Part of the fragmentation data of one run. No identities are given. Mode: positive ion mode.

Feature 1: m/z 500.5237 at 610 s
TALL (>30%) at m/z 482.232; 483.202.
MEDIUM (10-30%) at m/z 236.036.
SHORT (<10%) at m/z 144.096; 482.450; 484.202.

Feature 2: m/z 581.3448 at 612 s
TALL (>30%) at m/z 257.028; 563.175; 564.294.
MEDIUM (10-30%) at m/z 168.955; 223.147; 255.022; 349.679; 379.167; 495.117; 519.249; 536.025; 562.300; 563.491; 565.178.
SHORT (<10%) at m/z 201.928; 207.865; 365.053; 378.053; 384.022; 429.029; 538.959; 547.241.

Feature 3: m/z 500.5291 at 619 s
TALL (>30%) at m/z 482.179; 483.220.
MEDIUM (10-30%) at m/z 481.070.
SHORT (<10%) at m/z 143.959; 199.864; 210.865; 217.866; 235.974; 242.989; 245.802; 268.887; 284.835; 313.022; 332.959; 340.053; 421.179; 425.147; 435.929; 453.136; 454.241; 455.075; 484.120.

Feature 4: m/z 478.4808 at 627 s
TALL (>30%) at m/z 191.907; 269.904; 353.921; 355.948; 460.083.
MEDIUM (10-30%) at m/z 192.913; 217.900; 243.896; 246.927; 259.889; 271.853; 295.857; 297.935; 311.970; 313.881; 336.011; 337.980; 354.979; 357.065; 361.928; 461.114.
SHORT (<10%) at m/z 261.127.

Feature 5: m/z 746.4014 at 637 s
TALL (>30%) at m/z 380.145; 398.184; 494.042; 547.160; 729.403.
MEDIUM (10-30%) at m/z 381.193; 399.143; 494.997; 726.433; 727.363; 728.344; 744.584.
SHORT (<10%) at m/z 393.094; 476.031; 495.153; 547.950; 548.208; 696.355; 726.215; 727.094; 728.606; 730.454.

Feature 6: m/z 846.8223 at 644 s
TALL (>30%) at m/z 828.499; 829.501.
MEDIUM (10-30%) at m/z 313.983; 373.110; 391.134; 782.331; 826.456.
SHORT (<10%) at m/z 370.015; 374.145; 375.138; 388.017; 389.283; 441.123; 445.191; 459.137; 721.312; 722.376; 783.292; 809.401; 827.469; 830.560; 842.709.

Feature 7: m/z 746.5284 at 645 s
TALL (>30%) at m/z 476.022; 494.082; 495.097; 728.363; 729.391.
MEDIUM (10-30%) at m/z 380.116; 398.155; 487.166; 503.104; 547.092; 548.014; 711.311; 712.442; 727.380; 730.393; 744.401.
SHORT (<10%) at m/z 337.942; 353.893; 399.117; 477.043; 493.165; 710.516.

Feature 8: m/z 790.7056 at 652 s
TALL (>30%) at m/z 383.987; 531.086; 559.117; 631.168; 771.298; 773.457; 774.312.
MEDIUM (10-30%) at m/z 370.026; 532.134; 545.087; 591.224; 645.217; 772.431.
SHORT (<10%) at m/z 265.903; 297.979; 380.127; 401.895; 459.019; 503.087; 632.242; 646.225; 770.289.

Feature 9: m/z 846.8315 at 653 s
TALL (>30%) at m/z 828.489; 829.492.
MEDIUM (10-30%) at m/z 782.335; 827.500; 830.431; 844.655.
SHORT (<10%) at m/z 313.998; 392.119; 400.095; 424.043; 435.956; 441.149; 459.192; 481.162; 482.267; 495.108; 503.226; 704.396; 803.592; 810.456; 826.569; 827.815.

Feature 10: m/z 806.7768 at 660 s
TALL (>30%) at m/z 384.000; 545.159; 645.237; 646.229.
MEDIUM (10-30%) at m/z 384.990; 546.143.
SHORT (<10%) at m/z 244.022; 265.956; 266.962; 284.026; 385.979; 387.065; 401.968; 547.033; 563.183; 647.245; 648.158.

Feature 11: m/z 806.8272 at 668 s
TALL (>30%) at m/z 384.014; 545.102; 645.252; 646.218.
MEDIUM (10-30%) at m/z 385.013; 546.128.
SHORT (<10%) at m/z 243.996; 266.018; 266.973; 284.013; 386.017; 401.972; 402.978; 547.112; 563.159; 647.230; 648.238; 658.302; 787.476.

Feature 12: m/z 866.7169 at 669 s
TALL (>30%) at m/z 784.354; 785.294.
MEDIUM (10-30%) at m/z 784.580.
SHORT (<10%) at m/z 244.025; 262.028; 540.231; 540.869; 541.092; 541.807; 542.146; 756.422; 766.352; 783.412; 786.262; 804.274; 805.034; 805.764; 806.269; 807.614; 812.027.

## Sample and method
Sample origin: Fungi
Acquired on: amaZon X
Preparation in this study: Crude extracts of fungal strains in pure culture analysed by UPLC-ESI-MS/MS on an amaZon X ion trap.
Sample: method: UPLC-ESI-MS/MS, amaZon X; setting: root endosphere isolate; material: crude extract of pure fungal culture
Title: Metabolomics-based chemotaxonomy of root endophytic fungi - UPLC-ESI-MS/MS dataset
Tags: Endophytes, Fungi
